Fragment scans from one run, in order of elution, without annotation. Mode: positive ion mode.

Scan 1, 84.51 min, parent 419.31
127.1457 90
141.1855 31
149.0798 45
247.2307 7
261.1734 38
275.1978 100
279.1964 12
289.2304 27
293.2911 21
333.9596 7
361.2609 14
363.3087 25
401.2287 31
402.3966 13

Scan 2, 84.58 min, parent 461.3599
99.1131 43
113.0944 8
141.0873 82
149.0730 10
155.0982 70
289.1060 100
301.7917 4
303.0820 70
307.2241 43
321.1746 30
443.2835 5

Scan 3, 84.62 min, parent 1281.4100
679.8503 26
927.7374 8
987.4667 34
1029.1165 13
1053.7904 10
1064.1949 22
1080.2222 45
1179.7448 22
1198.0378 8
1206.6495 9
1223.6732 26
1243.4094 12
1263.3444 100
1264.5819 49

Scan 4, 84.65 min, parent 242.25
75.0552 8
86.0721 7
101.1153 34
130.1311 9
143.1402 83
163.1014 9
169.1869 11
181.8693 69
183.0909 59
184.2347 100
196.2242 32
200.1115 31
224.2476 18
225.2225 15

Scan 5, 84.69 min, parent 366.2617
179.1276 16
279.1657 30
303.1415 12
306.3192 27
308.2071 39
309.1446 90
320.3195 22
322.3391 37
324.6767 15
339.1936 10
340.2667 22
348.3826 72
349.3352 100
350.2178 29

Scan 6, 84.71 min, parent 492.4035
270.2761 39
349.2386 17
356.1038 17
390.8245 16
411.2107 13
433.2090 22
434.2370 39
436.2506 30
447.3997 50
451.1502 18
457.1953 13
474.4286 87
475.3838 100
476.6645 16

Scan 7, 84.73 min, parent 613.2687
239.2444 19
265.3303 5
340.1593 14
355.2286 6
357.1693 12
358.1945 10
385.0877 4
553.4861 5
555.3510 10
594.9637 5
596.1891 100

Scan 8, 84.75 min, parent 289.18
121.1195 10
149.1658 10
189.1347 9
192.1821 18
205.1508 9
211.2100 9
227.0982 26
228.1657 35
229.0551 100
230.0172 40
243.1418 13
247.1880 27
271.2410 78
272.2323 18

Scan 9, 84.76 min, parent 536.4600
149.0443 8
281.0497 25
299.0605 15
302.9072 11
320.9166 12
358.8425 8
415.0335 13
417.8550 52
418.8567 9
433.8506 10
434.8604 8
451.8579 8
476.8677 100
477.8698 15

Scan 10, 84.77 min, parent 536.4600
281.0931 15
417.8729 7
451.3739 5
476.0995 13
477.0622 15
478.0456 7
503.1238 23
504.1026 9
519.1017 100
520.1659 27
527.6343 8

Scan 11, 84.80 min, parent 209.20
139.1167 5
149.0264 100
167.0483 51
191.0125 82

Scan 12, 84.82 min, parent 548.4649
183.1273 11
265.2282 14
305.1386 12
312.1623 8
349.2893 8
461.6812 12
475.5582 15
488.3144 23
490.3757 27
503.5807 9
530.4053 26
531.4174 76
532.3685 12
548.4619 100

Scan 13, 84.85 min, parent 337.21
97.1161 11
137.0940 13
147.1684 12
151.0582 41
223.1943 23
227.1743 18
235.2167 13
240.2635 24
253.0189 33
275.1968 28
277.1308 18
302.2050 18
319.3672 100
320.1819 58

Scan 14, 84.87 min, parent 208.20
100.1116 100
152.1428 30
182.1902 28

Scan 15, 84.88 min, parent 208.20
107.1007 13
139.1796 27
148.1235 7
149.0757 100
151.0239 4
166.2050 21
167.0916 25
168.0424 17
186.1034 23
190.1511 25
191.0583 61

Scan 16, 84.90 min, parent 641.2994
267.2216 73
340.0971 29
469.9081 5
524.7554 4
580.9889 7
623.5112 23
624.3063 100

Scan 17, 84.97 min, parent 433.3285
99.1002 20
127.1686 86
141.0833 95
149.0226 25
273.7829 6
275.1207 99
289.1902 100
293.1920 38
307.2288 30
320.9399 12
323.0166 8
415.3137 8
416.2028 6

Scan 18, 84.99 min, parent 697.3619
323.3667 97
340.0086 31
552.8611 13
573.6443 4
580.8828 29
599.7097 6
612.4328 5
638.5054 5
679.3104 28
680.3540 100
688.7451 5

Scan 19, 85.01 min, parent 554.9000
270.2080 5
470.5388 13
497.2632 6
536.6572 19
537.8173 100

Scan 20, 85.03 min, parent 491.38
270.2611 12
343.3763 14
379.3075 24
406.3422 15
431.3903 32
432.2446 26
433.3078 33
435.3868 31
447.0721 13
448.7025 11
464.5309 20
473.4955 100
474.4367 63
479.2208 26

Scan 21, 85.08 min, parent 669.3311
277.2860 9
295.2418 82
339.9391 33
436.1440 5
552.7559 23
584.2259 4
609.5779 4
611.5148 5
651.6430 45
652.3872 100

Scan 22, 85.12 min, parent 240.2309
123.1319 14
140.1164 12
142.0878 10
166.0868 19
168.1844 16
179.1617 8
180.1537 65
181.1236 88
182.1992 100
183.1251 14
201.0606 10
206.2128 37
222.2494 95
223.2809 83

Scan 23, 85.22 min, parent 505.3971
137.1418 24
281.2141 16
338.2936 16
403.3448 23
417.0995 15
419.8781 16
445.0963 27
446.3228 32
447.2699 43
449.4467 28
473.4003 25
487.5931 100
497.2791 96
500.2817 16

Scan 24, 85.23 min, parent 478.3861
102.1266 5
167.9927 19
263.8987 7
304.9030 23
322.9141 25
360.8365 30
366.6700 4
418.8568 4
419.8503 100

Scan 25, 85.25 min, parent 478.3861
210.0241 9
261.2565 8
269.1743 8
344.3358 9
377.1109 10
391.2044 10
392.0160 12
394.1609 17
418.2836 13
419.1472 19
442.4505 11
460.3565 100
461.3531 75
469.9611 7

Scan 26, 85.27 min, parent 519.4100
179.1350 20
191.2450 18
233.1765 23
283.3348 26
347.2240 27
353.2240 16
422.4196 16
459.2239 69
461.2508 59
475.2276 20
476.3031 16
501.5068 100
502.3640 72
503.3848 19

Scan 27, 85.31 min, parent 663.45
551.4499 14
607.4498 100
646.9122 6

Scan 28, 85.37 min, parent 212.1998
58.0311 78
135.0948 5
141.1866 100
164.0338 6
166.1620 71
169.2019 16
170.0814 20
171.0815 12
177.1732 5
184.2092 13
194.1691 94
195.1531 26

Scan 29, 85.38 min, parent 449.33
85.1184 41
100.0913 13
141.0963 100
142.1418 70
143.1602 12
149.0994 5
149.9016 5
289.2342 41
290.2335 79
291.2429 80
308.3182 23
309.2898 33
391.2839 6
431.2861 21

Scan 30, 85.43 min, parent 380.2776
107.9283 21
180.1994 20
223.1407 14
240.1587 14
243.9359 54
263.2768 13
293.1884 34
294.9580 33
320.2727 14
321.2279 71
322.0553 19
334.2511 43
362.3658 73
363.3773 100

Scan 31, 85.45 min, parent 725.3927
333.3366 31
339.9312 22
351.3503 89
364.3618 26
365.3653 12
580.6921 13
608.7958 100
627.4898 36
666.5927 97
690.7084 12
707.0515 28
707.8094 35
708.4712 37
716.9009 15

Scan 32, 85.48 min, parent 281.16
142.8462 12
149.0224 73
150.0256 100
151.0274 76
156.1073 13
189.9437 14
218.1083 11
246.7319 14
258.0828 16
275.1766 12

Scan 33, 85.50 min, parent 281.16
149.1611 9
150.0697 13
151.0865 17
205.0854 25
206.0255 40
207.0851 100
263.2282 13
264.2291 4

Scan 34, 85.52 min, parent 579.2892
301.1026 100
562.7593 12

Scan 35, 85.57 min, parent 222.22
149.9712 13
162.0738 19
163.0741 20
164.9353 20
166.1704 26
172.1448 16
180.1871 40
180.9715 15
181.9421 65
185.9314 39
200.0186 12
204.1602 100
205.1723 45
207.1696 17

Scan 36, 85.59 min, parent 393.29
149.0746 60
150.0881 72
151.0637 56
154.9630 18
167.0270 18
168.0485 22
262.1082 23
263.1151 34
280.1714 69
281.2203 100
335.1047 18
337.2043 23
375.3690 73
376.3849 68

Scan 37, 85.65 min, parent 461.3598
83.1069 10
85.0825 40
113.1411 8
141.0970 88
149.1573 10
155.1314 70
289.1384 100
303.1914 82
307.1852 46
321.2140 36
403.3278 4

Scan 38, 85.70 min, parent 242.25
81.0939 7
130.1479 8
143.1275 48
170.1682 5
179.0856 4
181.9235 69
183.0695 31
184.1180 100
184.7823 6
200.0792 12
201.0037 12
224.0979 20
225.1027 16

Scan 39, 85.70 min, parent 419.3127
149.0223 20
360.8371 100

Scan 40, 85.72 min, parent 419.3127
71.0050 14
127.1317 57
141.1631 34
149.0999 21
261.2600 27
275.1485 100
289.1305 34
293.0939 32
333.9780 6
345.3640 9
363.0762 5
375.9797 5
401.4936 23
402.2935 12

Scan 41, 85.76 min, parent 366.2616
250.0789 16
282.0132 17
287.2059 17
306.3375 36
307.2862 16
308.3046 36
309.0930 47
320.2444 31
321.3053 33
322.3255 55
331.3741 54
348.2642 56
349.2593 100
349.9980 21

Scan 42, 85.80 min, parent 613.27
239.2411 35
264.2426 5
340.1571 30
356.0555 16
357.1644 14
358.1035 22
532.6567 5
553.7316 8
555.2422 6
578.8079 8
586.5131 6
594.4977 6
595.6987 24
596.3865 100

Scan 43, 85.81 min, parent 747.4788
98.8514 5
101.0999 5
137.1156 6
172.1405 6
184.0728 100
185.0756 13
239.1973 5
245.1188 6
322.1887 6
324.3795 6
433.0046 6
463.2166 16
673.1586 6
747.4735 10

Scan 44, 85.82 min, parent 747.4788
184.0667 9
301.1312 16
469.3457 100
606.6322 15

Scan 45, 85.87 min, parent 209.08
139.0812 7
149.0278 100
167.0242 62
191.0475 98

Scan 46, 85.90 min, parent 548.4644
229.0551 13
240.2484 14
306.2403 12
313.2930 17
337.3226 12
362.3358 16
476.4724 13
489.4293 23
490.3885 34
530.4395 79
531.4550 100
533.4953 12
539.5618 14
540.9728 18

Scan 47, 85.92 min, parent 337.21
133.1739 100
150.1107 41
154.1035 75
161.1129 37
167.1815 57
175.1275 35
179.1323 41
193.1318 33
253.1060 73
277.2144 86
291.1380 71
301.3133 69
305.3089 46
320.2031 34

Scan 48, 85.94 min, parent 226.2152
138.0935 5
141.1840 12
152.1895 11
164.1444 22
166.1884 57
168.2045 8
180.1909 53
181.0345 7
186.0813 6
191.1461 9
192.1984 8
193.1862 30
208.1902 100
209.1929 19

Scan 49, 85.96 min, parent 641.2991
249.3012 4
267.3047 43
340.0508 17
583.4128 5
623.2211 17
624.2993 100

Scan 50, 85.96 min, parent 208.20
100.1113 100
206.1899 83

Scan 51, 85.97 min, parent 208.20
96.0863 7
110.1296 5
148.0735 8
149.0306 100
150.1388 5
151.1858 10
160.1867 9
164.0069 8
166.0665 5
167.0605 53
168.2088 6
180.2198 50
191.1001 69

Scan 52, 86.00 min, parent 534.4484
118.0146 12
145.8597 13
159.0464 11
288.9086 25
300.9121 14
315.6833 13
322.9144 18
347.9200 30
415.8564 27
468.4354 14
474.8709 100
475.8725 28
492.8814 22
518.5723 12

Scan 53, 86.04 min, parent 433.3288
99.1327 13
127.0895 71
141.0904 73
149.0539 17
275.1144 100
288.3442 5
289.1825 76
293.1768 27
307.1867 31
321.0066 6
322.9165 5
415.4135 7
416.4464 5

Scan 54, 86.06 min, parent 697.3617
311.3501 11
323.3483 61
339.9994 21
580.8054 15
679.0789 14
680.2587 100

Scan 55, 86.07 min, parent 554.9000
91.8993 12
114.0846 12
204.1372 12
216.0034 13
296.3287 36
297.3327 100
298.3362 58
322.2754 12
322.3076 14
398.0207 13
454.7249 14
479.8337 14
536.6022 53

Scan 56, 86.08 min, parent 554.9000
309.2267 5
415.3112 4
469.4197 6
470.5655 18
495.3069 11
497.3809 9
536.5820 26
537.8337 100

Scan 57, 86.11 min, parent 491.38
270.2361 49
295.3154 27
305.2890 12
379.1404 19
408.1098 25
431.2997 59
433.4394 25
435.2827 27
446.1492 12
455.2478 32
464.3248 35
473.4394 100
474.4732 66
475.2587 17

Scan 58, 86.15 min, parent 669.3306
277.3314 12
295.2317 69
295.8704 4
339.9966 17
436.0672 7
550.7648 4
552.7661 24
650.7167 10
651.6750 28
652.2987 100

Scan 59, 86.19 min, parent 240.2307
136.1407 9
141.1658 15
142.1890 11
154.2030 20
155.1607 18
179.0841 8
181.1670 73
182.0487 100
194.2483 57
195.1996 13
200.0495 8
207.2233 11
222.1600 47
223.2552 75

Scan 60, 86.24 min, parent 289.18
105.0971 13
106.1182 100
174.2261 9
188.9819 12
191.8570 9
204.9724 12
224.9233 11
229.2726 69
230.0916 26
231.0581 19
247.9323 15
271.2747 38
272.1700 30
273.1896 9

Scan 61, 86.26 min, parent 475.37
141.1006 71
149.0882 28
155.1810 57
289.2467 96
302.2468 19
303.2937 68
307.2178 69
317.1665 65
321.1239 31
363.2869 27
417.3802 26
419.2210 100
457.5294 64
458.4011 27

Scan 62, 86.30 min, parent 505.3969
251.1640 41
337.3636 41
338.1804 36
367.2371 33
393.8389 34
417.2776 49
419.1907 36
420.9839 54
445.3459 49
447.0214 64
487.3024 100
488.4630 54
489.3231 47
496.9448 51

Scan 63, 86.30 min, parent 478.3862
102.1261 7
167.9929 14
263.8994 8
282.2389 4
304.9022 22
322.9129 22
360.8375 30
419.8501 100

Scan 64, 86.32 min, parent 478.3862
168.0171 18
170.0004 16
363.3936 22
393.1528 15
418.1319 26
419.3544 26
420.1075 48
421.1719 19
433.4088 14
446.2461 17
460.3500 100
461.2721 40
462.2732 30
472.3168 16

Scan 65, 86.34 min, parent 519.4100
183.1972 36
371.1277 36
389.2474 33
401.9644 19
421.3012 18
445.3002 27
446.3396 20
459.4097 37
461.2755 50
484.1466 25
501.4392 100
502.5505 91
503.3372 44
513.8475 20

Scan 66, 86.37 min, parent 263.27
132.1376 100

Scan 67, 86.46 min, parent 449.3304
85.0790 34
86.1064 12
99.1320 26
141.1261 81
142.1116 68
143.1734 16
289.0543 56
290.1714 100
291.1767 92
306.9293 6
308.2480 24
309.2623 34
391.2017 7
431.2342 15

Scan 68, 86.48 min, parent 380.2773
179.0882 12
205.0739 23
295.3123 22
309.2838 11
320.2820 25
321.1104 25
322.0244 20
324.3044 11
337.7097 15
344.7643 22
350.3396 16
352.1447 9
362.3655 84
363.4444 100

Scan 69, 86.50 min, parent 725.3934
333.3525 14
340.0342 13
351.3112 100
362.3239 12
364.3424 13
365.2549 18
608.6881 61
627.4776 23
640.7888 10
666.5148 57
667.4956 11
687.9516 10
706.8075 19
708.3044 62

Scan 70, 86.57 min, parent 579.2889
301.1631 100
562.6842 10

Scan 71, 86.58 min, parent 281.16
149.0226 87
150.0261 100
151.0274 98
264.2419 17

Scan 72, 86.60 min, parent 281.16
149.0379 7
150.0678 7
151.0196 15
205.1135 22
206.0654 44
207.0452 100
245.2129 4
263.2206 13
264.2306 4

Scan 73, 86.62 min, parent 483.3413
227.0972 22
295.8502 14
311.1851 16
329.2923 70
343.1315 47
367.1652 15
398.6996 32
409.2027 17
423.4515 16
425.1990 19
441.2742 20
465.3473 100
466.3590 88
474.6863 31

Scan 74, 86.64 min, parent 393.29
115.1333 13
149.1019 87
150.0033 75
151.0714 41
167.1451 27
279.2795 18
280.2172 72
281.1946 99
309.1829 17
333.3436 19
334.3936 17
335.2564 14
375.3502 84
376.3392 100

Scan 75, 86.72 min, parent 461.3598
99.1021 42
141.1389 81
149.0175 9
155.1459 58
167.1315 4
289.1309 100
303.3127 64
307.2624 36
321.2696 28
443.4897 5

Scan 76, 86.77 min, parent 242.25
143.1348 40
181.0505 8
182.0038 41
183.0497 36
184.2253 100
196.2428 23
200.1152 6
224.2207 18
225.2719 9

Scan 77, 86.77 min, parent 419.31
149.0226 23
359.8180 5
360.8372 100

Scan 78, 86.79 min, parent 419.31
140.1191 5
141.1860 10
149.0568 31
238.2840 7
261.1865 31
263.1262 7
275.1470 100
289.2169 37
293.2780 11
307.1321 5
360.8981 11
401.4052 30
402.2120 10
410.9452 6

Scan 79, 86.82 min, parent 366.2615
136.9439 43
197.0582 100
321.2946 74
366.2661 96

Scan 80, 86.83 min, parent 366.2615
110.0856 12
111.0937 11
160.8674 20
265.1922 12
268.2513 25
306.0589 16
308.1819 35
309.1046 32
320.3970 14
324.3426 26
331.3021 21
340.1631 13
348.2502 100
349.3537 95

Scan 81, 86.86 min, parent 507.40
114.0975 83
160.0606 81
207.0913 69
238.9842 76
243.0140 86
257.9496 84
259.7239 86
271.0449 100
312.1980 72
333.6981 86
375.2141 72
380.3698 72
417.0627 80

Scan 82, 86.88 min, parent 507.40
132.1048 23
223.1671 21
283.0833 20
351.2826 40
391.0885 24
395.1741 78
422.2140 96
447.4608 86
448.4095 55
449.1683 47
462.4942 29
489.5186 100
490.3573 51
491.3770 21

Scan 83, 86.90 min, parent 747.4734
301.1890 15
469.3165 100
606.5952 8
730.4802 5

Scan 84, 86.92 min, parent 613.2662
264.2821 5
340.1167 13
357.1910 12
358.2186 13
477.5406 5
529.3718 8
555.3976 9
576.7832 6
578.4167 5
594.9898 11
596.1677 100
604.8948 7

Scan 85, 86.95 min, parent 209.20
149.0189 100
167.0305 48
182.1531 9
191.0536 72

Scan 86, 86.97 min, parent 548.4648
305.3809 13
345.1262 9
404.4721 9
436.2468 10
463.0882 13
464.0350 16
485.3503 10
489.3782 18
490.7445 17
521.4872 8
530.6144 46
531.4874 100
532.5203 16
541.6838 8

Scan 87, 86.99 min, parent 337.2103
123.1635 8
159.0958 10
166.1195 9
221.0564 10
223.1993 11
263.1960 26
264.7835 8
279.1004 16
281.1554 12
295.1898 11
301.1372 10
305.1239 11
309.0253 9
319.2955 100

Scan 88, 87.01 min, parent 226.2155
140.1396 17
141.1382 27
155.2037 20
164.1562 25
166.1432 68
167.2184 47
169.1963 60
180.2000 79
185.0941 17
192.2158 17
198.2325 8
208.1875 100
209.2396 65
210.0851 10

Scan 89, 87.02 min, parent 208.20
100.1115 100
182.1887 47

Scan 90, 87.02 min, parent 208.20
62.9391 7
100.1230 49
124.1358 13
138.1703 12
149.1088 100
152.1883 7
166.2018 20
167.0758 89
168.0472 39
189.9619 9
191.2054 51

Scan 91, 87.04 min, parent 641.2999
267.1986 38
340.0118 23
524.6063 5
581.4238 5
622.9041 9
624.1424 100
624.7616 5

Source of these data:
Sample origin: Homo sapiens
Acquired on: LTQ Orbitrap Velos
Method: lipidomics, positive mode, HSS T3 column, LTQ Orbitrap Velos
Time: 0 h
Extract: MPLEx chloroform phase (lipids)
Treatment: icMERS-CoV infection
Material: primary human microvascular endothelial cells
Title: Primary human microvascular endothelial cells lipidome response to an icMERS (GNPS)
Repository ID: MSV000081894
